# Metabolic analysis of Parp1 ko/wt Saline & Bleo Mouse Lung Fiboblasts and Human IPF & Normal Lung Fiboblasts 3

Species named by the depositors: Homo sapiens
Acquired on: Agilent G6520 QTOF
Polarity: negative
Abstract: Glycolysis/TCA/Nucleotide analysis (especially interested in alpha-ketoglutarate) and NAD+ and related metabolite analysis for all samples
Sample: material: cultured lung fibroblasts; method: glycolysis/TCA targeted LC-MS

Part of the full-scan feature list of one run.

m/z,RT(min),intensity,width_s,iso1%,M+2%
225.077,29.07,6.9e2,28,-,-
1010.024,29.07,5.3e2,42,-,-
121.030,29.08,9.8e2,4,-,-
174.953,29.08,9.1e2,32,-,-
603.956,29.08,9.0e2,37,-,-
258.919,29.10,1.0e3,16,-,-
151.051,29.10,6.4e2,8,-,-
316.059,29.12,8.9e2,27,-,-
262.059,29.12,5.7e2,8,-,-
279.230,29.12,5.2e2,9,-,-
177.038,29.15,9.4e2,20,-,-
345.087,29.15,9.2e2,83,-,-
325.017,29.15,8.4e2,12,-,-
183.005,29.15,6.5e2,19,-,-
154.996,29.15,6.2e2,17,-,-
276.049,29.15,5.2e2,73,-,-
136.929,29.17,1.1e3,5,-,-
92.927,29.17,5.7e2,37,-,-
470.254,29.17,5.1e2,4,-,-
608.094,29.18,7.9e2,8,-,-
347.088,29.18,5.3e2,8,-,-
969.004,29.20,5.3e2,36,-,-
330.917,29.22,9.3e2,16,-,-
199.170,29.22,7.2e2,27,-,-
257.820,29.22,6.0e2,13,-,-
312.170,29.23,9.0e2,34,-,-
339.025,29.23,7.0e2,13,-,-
113.019,29.23,5.8e2,9,-,-
347.007,29.23,5.6e2,25,-,-
305.248,29.23,5.2e2,34,-,-
195.034,29.27,7.9e2,11,-,-
757.979,29.27,5.9e2,27,-,-
211.063,29.27,5.5e2,35,-,-
195.904,29.28,9.4e2,45,-,-
269.245,29.28,6.8e2,16,-,-
158.080,29.28,6.2e2,9,-,-
327.016,29.28,4.9e2,16,-,-
299.002,29.30,9.4e2,15,-,-
487.295,29.30,6.4e2,18,-,-
897.012,29.30,6.1e2,14,-,-
176.986,29.30,6.1e2,10,-,-
174.989,29.32,9.6e2,19,-,-
272.883,29.32,8.3e2,12,-,-
286.102,29.32,6.7e2,11,-,-
250.037,29.32,5.5e2,11,-,-
312.906,29.33,6.3e2,39,-,-
137.888,29.33,6.1e2,9,-,-
209.936,29.33,5.6e2,12,-,-
209.068,29.35,8.7e2,13,-,-
173.955,29.38,8.3e2,21,-,-
435.083,29.38,7.8e2,32,-,-
271.159,29.38,6.8e2,8,-,-
357.928,29.38,5.8e2,6,-,-
271.222,29.38,5.6e2,8,-,-
270.938,29.38,5.4e2,35,-,-
242.175,29.38,5.1e2,25,-,-
136.932,29.40,1.1e3,15,-,-
1080.016,29.40,5.5e2,19,-,-
325.182,29.40,5.3e2,22,-,-
173.958,29.42,9.1e2,17,-,-
255.826,29.42,5.4e2,13,-,-
288.913,29.42,5.2e2,5,-,-
250.041,29.43,6.2e2,25,-,-
423.090,29.45,8.9e2,56,-,-
339.030,29.45,6.1e2,14,-,-
192.950,29.45,5.2e2,8,-,-
281.246,29.47,9.6e2,19,-,-
298.999,29.47,8.2e2,13,-,-
152.933,29.47,5.5e2,27,-,-
968.996,29.47,5.0e2,12,-,-
271.084,29.50,7.1e2,30,-,-
136.929,29.52,1.0e3,14,-,-
258.920,29.52,1.0e3,33,-,-
176.990,29.52,8.0e2,17,-,-
288.908,29.52,7.1e2,19,-,-
195.034,29.52,6.2e2,8,-,-
487.292,29.52,6.1e2,21,-,-
312.169,29.53,6.5e2,14,-,-
257.820,29.55,6.5e2,13,-,-
151.054,29.57,6.9e2,13,-,-
286.099,29.57,5.7e2,5,-,-
425.088,29.57,5.0e2,23,-,-
1008.002,29.58,9.3e2,28,-,-
715.973,29.58,8.7e2,13,-,-
92.928,29.58,6.2e2,27,-,-
330.919,29.58,6.1e2,29,-,-
181.004,29.58,5.9e2,12,-,-
305.252,29.58,4.9e2,11,-,-
195.906,29.60,1.0e3,19,-,-
297.152,29.60,1.0e3,57,-,-
196.903,29.60,7.3e2,29,-,-
276.047,29.60,5.8e2,23,-,-
272.881,29.62,7.8e2,23,-,-
225.075,29.62,5.1e2,10,-,-
255.822,29.62,5.0e2,18,-,-
130.086,29.63,6.0e2,38,-,-
285.045,29.65,5.4e2,16,-,-
423.095,29.65,5.4e2,6,-,-
347.088,29.65,5.1e2,28,-,-
137.894,29.65,5.0e2,14,-,-
